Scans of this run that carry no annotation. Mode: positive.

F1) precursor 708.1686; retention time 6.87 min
strong (>30%): 708.170
medium (5-30%): 223.067 225.060 299.063 321.256 355.074 356.071 357.069 358.065 361.029 362.030 607.376
weak (<5%): 301.069 551.323

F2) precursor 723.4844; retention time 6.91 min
strong (>30%): 495.265 551.331 607.389 663.457 685.435
medium (5-30%): 439.198 496.265 497.276 552.335 608.387 609.397 664.458 686.433
weak (<5%): 284.811 440.213 721.360

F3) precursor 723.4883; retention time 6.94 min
strong (>30%): 495.266 551.331 552.334 607.390 663.453 685.435 686.445
medium (5-30%): 439.205 496.269 608.395 664.458 721.391
weak (<5%): 301.152

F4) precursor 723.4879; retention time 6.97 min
strong (>30%): 495.267 551.329 552.334 607.392 608.395 663.453 685.436 686.442
medium (5-30%): 439.205 496.269 664.464 665.461 703.448
weak (<5%): 333.802 553.332 687.445

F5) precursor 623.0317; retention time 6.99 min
strong (>30%): 540.006 623.033
medium (5-30%): 331.954 393.972 413.977 415.974 455.989 475.994 477.989 541.011 558.017
weak (<5%): 289.941 290.929 351.959 457.983

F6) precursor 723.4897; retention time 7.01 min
strong (>30%): 495.268 551.328 607.392 608.400 663.456 685.440 686.439
medium (5-30%): 154.083 284.816 439.204 496.274 552.333 587.549 609.389 622.022 664.453 665.465 687.434 721.358 721.463

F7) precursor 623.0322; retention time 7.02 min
strong (>30%): 477.991 540.007 558.017 623.032
medium (5-30%): 331.955 351.960 393.970 413.976 415.974 455.989 475.995 541.006
weak (<5%): 289.946 353.956 373.963 457.985

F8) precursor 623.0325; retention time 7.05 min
strong (>30%): 477.989 540.006 623.032
medium (5-30%): 331.954 351.958 393.970 413.979 415.973 455.988 457.985 475.994 541.008 558.017
weak (<5%): 287.948 289.945 353.956 395.971

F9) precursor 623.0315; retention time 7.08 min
strong (>30%): 477.989 540.006 558.017 623.033
medium (5-30%): 289.944 331.958 351.959 393.970 413.976 415.972 455.988 457.985 475.995 541.008
weak (<5%): 353.959 373.964

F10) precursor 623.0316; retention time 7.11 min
strong (>30%): 477.989 540.007 623.031
medium (5-30%): 331.954 351.958 393.971 413.977 415.971 455.989 475.992 541.006 558.016
weak (<5%): 125.993 289.944 329.955 353.954 457.985

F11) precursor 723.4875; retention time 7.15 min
strong (>30%): 551.326 607.391 663.454 685.434
medium (5-30%): 495.263 496.276 552.333 553.336 608.390 664.458 686.440 687.442
weak (<5%): 439.203 519.261 609.400 665.452 721.376 721.586

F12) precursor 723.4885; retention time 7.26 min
strong (>30%): 495.268 551.331 607.392 685.434 686.439
medium (5-30%): 439.207 496.270 552.333 608.396 663.456 664.461
weak (<5%): 107.968 459.217 497.268 553.344 665.459 687.440 721.392 721.597

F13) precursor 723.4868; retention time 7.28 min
strong (>30%): 495.265 551.329 607.390 685.437
medium (5-30%): 439.205 496.271 552.332 608.401 609.397 663.453 664.463 686.443 687.451
weak (<5%): 195.101 204.916 240.886 284.813 363.168 440.216 519.261 553.333 665.467

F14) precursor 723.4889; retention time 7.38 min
strong (>30%): 607.392 685.435 686.439
medium (5-30%): 439.205 495.266 496.270 551.331 552.338 608.391 663.454 664.461 687.445
weak (<5%): 327.144 440.212 497.270 553.339 587.552 609.398 665.457 721.385 721.589

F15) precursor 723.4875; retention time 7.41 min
strong (>30%): 685.435
medium (5-30%): 495.267 496.271 551.330 552.334 607.392 608.395 663.455 664.456 686.437
weak (<5%): 439.204 609.397 665.442 687.451 721.395 721.594

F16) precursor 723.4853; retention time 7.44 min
strong (>30%): 685.437 686.441
medium (5-30%): 495.266 496.272 551.330 552.332 607.394 608.393 663.455 664.451
weak (<5%): 439.200 609.385 665.455 687.441 721.595

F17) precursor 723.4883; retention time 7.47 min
strong (>30%): 685.437
medium (5-30%): 495.267 496.271 551.329 552.330 607.390 608.395 663.459 664.463 686.437
weak (<5%): 107.969 497.277 609.400 665.458 687.441 721.390 721.591

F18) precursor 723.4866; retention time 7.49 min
strong (>30%): 685.435
medium (5-30%): 495.268 496.269 551.328 552.332 607.391 608.397 663.454 664.461 686.437
weak (<5%): 439.200 553.331 609.406 665.451 687.441 721.581

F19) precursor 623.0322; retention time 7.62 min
strong (>30%): 540.007 623.032
medium (5-30%): 289.940 353.958 393.969 413.975 415.973 455.992 475.989 477.993 478.992 541.009 558.014
weak (<5%): 269.936 290.924 331.952 457.982

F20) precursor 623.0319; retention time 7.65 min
strong (>30%): 477.992 540.006 623.033
medium (5-30%): 289.942 331.959 351.958 393.971 395.971 413.976 415.973 455.988 457.980 475.995 479.000 541.010 558.017

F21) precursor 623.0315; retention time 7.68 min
strong (>30%): 540.006 623.033
medium (5-30%): 331.956 351.961 393.974 413.978 415.973 455.989 475.997 477.992 478.991 541.012 558.016
weak (<5%): 248.983 269.941 290.929 353.956 513.264 559.014 620.450

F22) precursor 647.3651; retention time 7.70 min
strong (>30%): 647.364
weak (<5%): 285.818 559.509 608.432 645.484

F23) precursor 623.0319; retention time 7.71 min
strong (>30%): 477.988 540.008 558.016 623.031
medium (5-30%): 331.956 351.962 393.975 413.976 415.973 455.990 475.996 513.260 541.014 559.019
weak (<5%): 125.992 287.951 391.975 394.973 395.964 416.961 457.994

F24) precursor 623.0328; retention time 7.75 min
strong (>30%): 477.991 540.007 623.034
medium (5-30%): 331.956 351.959 353.956 393.968 413.978 415.972 455.988 457.987 475.994 541.010 558.014 559.022
weak (<5%): 287.952 289.941 329.961 621.421

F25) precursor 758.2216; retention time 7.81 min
strong (>30%): 239.097 299.063 344.979 355.071 359.029 415.037
medium (5-30%): 149.044 150.047 167.056 221.091 225.042 226.040 240.094 281.051 295.101 300.068 301.059 345.981 356.072 360.029 361.030 416.036 417.036 429.088 430.088 431.086 503.109 504.108

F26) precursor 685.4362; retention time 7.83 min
strong (>30%): 685.436
weak (<5%): 513.255

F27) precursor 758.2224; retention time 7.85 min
strong (>30%): 167.057 225.043 239.096 299.062 355.069 359.027 415.036
medium (5-30%): 91.057 149.046 240.093 241.091 281.052 295.110 300.065 301.061 344.982 356.074 360.032 361.029 416.036 417.034 429.089 430.090 503.112 504.108 505.100 513.254 587.553

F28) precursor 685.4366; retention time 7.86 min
strong (>30%): 685.436

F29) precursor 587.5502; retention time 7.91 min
strong (>30%): 587.550
medium (5-30%): 318.922
weak (<5%): 123.039 530.375 558.014 565.914 579.927 585.477 585.544

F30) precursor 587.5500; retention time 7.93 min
strong (>30%): 587.550
medium (5-30%): 318.921 565.918
weak (<5%): 86.097 196.996 355.927 474.320 530.366 547.895 558.003 581.935 585.217 585.454 586.043

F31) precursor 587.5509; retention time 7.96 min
strong (>30%): 587.550
medium (5-30%): 565.912
weak (<5%): 107.969 197.002 210.080 331.930 474.331 498.288 529.897 530.368 561.923 585.449 585.536 586.048

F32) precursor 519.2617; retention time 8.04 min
strong (>30%): 519.261
medium (5-30%): 517.382
weak (<5%): 107.963 132.102 223.095

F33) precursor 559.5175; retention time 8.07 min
strong (>30%): 559.519
medium (5-30%): 329.160 557.402 557.505

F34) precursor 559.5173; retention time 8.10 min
strong (>30%): 559.518
medium (5-30%): 184.890 196.994 255.063 557.440

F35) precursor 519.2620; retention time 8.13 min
strong (>30%): 519.262
medium (5-30%): 517.375

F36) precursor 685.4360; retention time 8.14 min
strong (>30%): 685.436

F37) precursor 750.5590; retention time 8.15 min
strong (>30%): 88.114
medium (5-30%): 84.084 86.098 495.272 551.332 552.338 607.393 608.406 663.457 664.457
weak (<5%): 89.117 685.431

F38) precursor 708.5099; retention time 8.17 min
strong (>30%): 495.266 551.329 552.332 607.389 608.399 663.455 664.459
medium (5-30%): 197.079 439.201 440.214 496.270 553.330 609.403 665.460 687.490
weak (<5%): 196.999 497.262

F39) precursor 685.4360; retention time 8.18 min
strong (>30%): 685.436

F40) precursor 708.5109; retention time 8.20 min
strong (>30%): 495.268 551.328 552.331 607.390 608.396 663.452
medium (5-30%): 439.203 496.277 553.332 609.404 664.456 665.463
weak (<5%): 497.279 688.476 708.516

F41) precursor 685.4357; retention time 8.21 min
strong (>30%): 685.436

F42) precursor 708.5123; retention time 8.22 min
strong (>30%): 495.264 551.329 607.390 608.393 663.454 664.456
medium (5-30%): 439.212 496.268 552.332 609.403 665.460
weak (<5%): 104.994 497.281 553.334 708.511

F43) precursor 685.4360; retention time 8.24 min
strong (>30%): 685.436

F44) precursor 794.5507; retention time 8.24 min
strong (>30%): 132.103 132.139 495.266 551.329 552.334 607.391 608.397 663.454 664.459
medium (5-30%): 496.270 553.336 609.400 665.464
weak (<5%): 86.098 129.103 130.159 131.117 133.143 363.172 440.211 610.386

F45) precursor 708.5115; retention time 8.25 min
strong (>30%): 495.267 496.273 551.330 552.332 607.393 608.397 663.455 664.456
medium (5-30%): 196.995 439.205 553.328 553.364 609.401 665.458 687.477

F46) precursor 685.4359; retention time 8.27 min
strong (>30%): 685.436

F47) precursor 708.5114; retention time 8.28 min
strong (>30%): 495.267 551.329 552.335 607.390 608.393 663.453 664.457
medium (5-30%): 439.206 440.206 496.273 553.338 609.396 665.465
weak (<5%): 497.274

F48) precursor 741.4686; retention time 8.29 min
strong (>30%): 495.265 551.328 552.333 607.393 608.394 663.455
medium (5-30%): 76.078 83.063 439.211 496.273 553.337 609.394 664.457 665.461 685.440 686.440
weak (<5%): 80.051 84.082 395.072 497.283 559.529 610.405 687.446 703.440

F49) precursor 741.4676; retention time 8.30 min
strong (>30%): 495.265 551.327 552.330 607.390 608.395 663.454
medium (5-30%): 439.204 496.269 553.342 609.396 664.457 665.457 685.435 686.445
weak (<5%): 76.077 80.052 83.061 440.205 497.269

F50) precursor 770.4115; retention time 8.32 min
strong (>30%): 685.436 686.439
medium (5-30%): 687.443
weak (<5%): 108.081

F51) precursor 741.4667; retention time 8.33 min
strong (>30%): 495.265 551.330 552.333 607.391 608.394 663.452 664.456
medium (5-30%): 439.203 496.267 553.337 609.403 665.462 685.441 686.438
weak (<5%): 76.077 80.050 83.063 84.082 440.205 497.270

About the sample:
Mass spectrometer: impact HD
Sample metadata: run type: pooled QC
Title: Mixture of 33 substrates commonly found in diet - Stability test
